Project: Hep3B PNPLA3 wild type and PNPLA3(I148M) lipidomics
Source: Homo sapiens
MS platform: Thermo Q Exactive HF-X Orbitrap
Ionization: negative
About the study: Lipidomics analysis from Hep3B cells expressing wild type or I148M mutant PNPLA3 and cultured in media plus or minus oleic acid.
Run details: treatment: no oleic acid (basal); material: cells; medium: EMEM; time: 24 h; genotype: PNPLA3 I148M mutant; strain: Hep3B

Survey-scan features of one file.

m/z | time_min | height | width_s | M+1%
728.190 | 9.17 | 6.2e4 | 8 | -
767.488 | 9.17 | 6.2e4 | 7 | -
243.160 | 9.17 | 4.9e4 | 14 | -
722.141 | 9.17 | 4.9e4 | 8 | -
1017.498 | 9.17 | 4.0e4 | 12 | -
792.540 | 9.19 | 1.2e5 | 16 | 54
718.467 | 9.19 | 7.5e4 | 13 | -
1056.414 | 9.19 | 5.2e4 | 9 | -
369.337 | 9.19 | 4.6e4 | 4 | -
326.188 | 9.19 | 4.1e4 | 19 | -
295.228 | 9.19 | 4.0e4 | 13 | -
836.477 | 9.19 | 3.9e4 | 7 | -
1423.047 | 9.21 | 1.4e5 | 7 | 86
875.508 | 9.21 | 1.0e5 | 8 | -
852.456 | 9.21 | 8.7e4 | 12 | -
792.493 | 9.21 | 7.4e4 | 15 | -
784.518 | 9.21 | 6.7e4 | 14 | -
1446.099 | 9.21 | 6.0e4 | 4 | 76
430.069 | 9.21 | 4.3e4 | 10 | -
750.605 | 9.22 | 1.0e5 | 28 | -
950.515 | 9.22 | 5.8e4 | 7 | -
302.833 | 9.22 | 4.8e4 | 14 | -
1401.000 | 9.22 | 4.7e4 | 8 | -
233.930 | 9.22 | 4.5e4 | 13 | -
943.495 | 9.23 | 7.5e4 | 13 | -
859.529 | 9.23 | 5.4e4 | 10 | -
739.655 | 9.23 | 5.1e4 | 8 | -
211.097 | 9.23 | 4.3e4 | 24 | -
794.557 | 9.25 | 2.2e5 | 11 | -
802.465 | 9.25 | 1.8e5 | 4 | 44
870.452 | 9.25 | 4.8e4 | 4 | -
716.532 | 9.26 | 1.5e5 | 9 | -
244.985 | 9.26 | 1.3e5 | 124 | -
717.536 | 9.26 | 1.2e5 | 6 | -
791.612 | 9.26 | 4.6e4 | 10 | -
739.489 | 9.26 | 4.5e4 | 10 | -
795.588 | 9.28 | 1.9e5 | 59 | -
868.570 | 9.28 | 8.6e4 | 16 | 60
844.569 | 9.28 | 7.2e4 | 12 | -
1449.063 | 9.28 | 6.8e4 | 12 | -
359.071 | 9.28 | 4.7e4 | 61 | -
499.436 | 9.28 | 4.4e4 | 7 | -
898.561 | 9.30 | 3.6e5 | 10 | 63
657.498 | 9.30 | 1.3e5 | 7 | 60
851.553 | 9.30 | 1.1e5 | 14 | -
634.445 | 9.31 | 2.4e5 | 8 | 49
805.523 | 9.31 | 8.7e4 | 13 | -
775.618 | 9.31 | 6.4e4 | 13 | -
738.485 | 9.31 | 5.6e4 | 7 | -
678.472 | 9.32 | 1.8e5 | 13 | 49
1427.015 | 9.32 | 5.3e4 | 11 | -
1054.653 | 9.34 | 2.9e5 | 8 | 53
590.419 | 9.34 | 1.4e5 | 9 | -
916.533 | 9.34 | 1.0e5 | 14 | 64
559.400 | 9.34 | 9.6e4 | 6 | -
946.459 | 9.34 | 9.1e4 | 15 | -
742.584 | 9.34 | 7.3e4 | 10 | -
1450.067 | 9.34 | 5.4e4 | 8 | -
242.994 | 9.34 | 5.1e4 | 11 | -
220.877 | 9.34 | 5.0e4 | 4 | -
884.489 | 9.35 | 2.2e5 | 16 | -
748.593 | 9.35 | 1.8e5 | 17 | -
952.476 | 9.35 | 1.2e5 | 11 | 58
756.482 | 9.35 | 1.2e5 | 18 | -
878.472 | 9.35 | 1.1e5 | 22 | 58
1014.446 | 9.35 | 6.9e4 | 18 | -
862.494 | 9.35 | 4.7e4 | 9 | -
1452.027 | 9.37 | 1.3e5 | 12 | 80
748.890 | 9.37 | 8.3e4 | 21 | -
1426.013 | 9.37 | 5.8e4 | 10 | -
749.598 | 9.38 | 2.3e5 | 36 | -
831.504 | 9.38 | 9.1e4 | 5 | -
748.139 | 9.38 | 8.7e4 | 16 | -
832.510 | 9.38 | 8.0e4 | 5 | -
313.238 | 9.38 | 6.6e4 | 4 | -
1020.464 | 9.38 | 6.2e4 | 12 | -
703.590 | 9.38 | 4.6e4 | 7 | -
885.492 | 9.40 | 1.3e5 | 14 | -
748.153 | 9.40 | 5.2e4 | 9 | -
1241.735 | 9.40 | 5.1e4 | 8 | -
299.259 | 9.40 | 4.4e4 | 8 | -
940.567 | 9.41 | 3.5e5 | 6 | 49
1287.742 | 9.41 | 1.3e5 | 10 | -
896.467 | 9.41 | 1.1e5 | 7 | 59
1017.495 | 9.41 | 8.3e4 | 4 | -
271.228 | 9.41 | 5.3e4 | 14 | -
949.507 | 9.43 | 2.4e5 | 5 | 51
837.548 | 9.43 | 2.4e5 | 13 | -
804.520 | 9.43 | 2.2e5 | 6 | -
1464.007 | 9.43 | 1.2e5 | 5 | 91
411.384 | 9.43 | 8.4e4 | 39 | -
1585.034 | 9.43 | 8.4e4 | 6 | -
860.591 | 9.43 | 7.4e4 | 12 | -
782.533 | 9.43 | 5.3e4 | 13 | -
757.486 | 9.43 | 4.7e4 | 10 | -
232.986 | 9.43 | 4.6e4 | 12 | -
315.254 | 9.43 | 4.4e4 | 10 | -
828.480 | 9.44 | 3.9e5 | 9 | 58
214.135 | 9.44 | 1.6e5 | 151 | -
964.456 | 9.44 | 5.5e4 | 7 | -
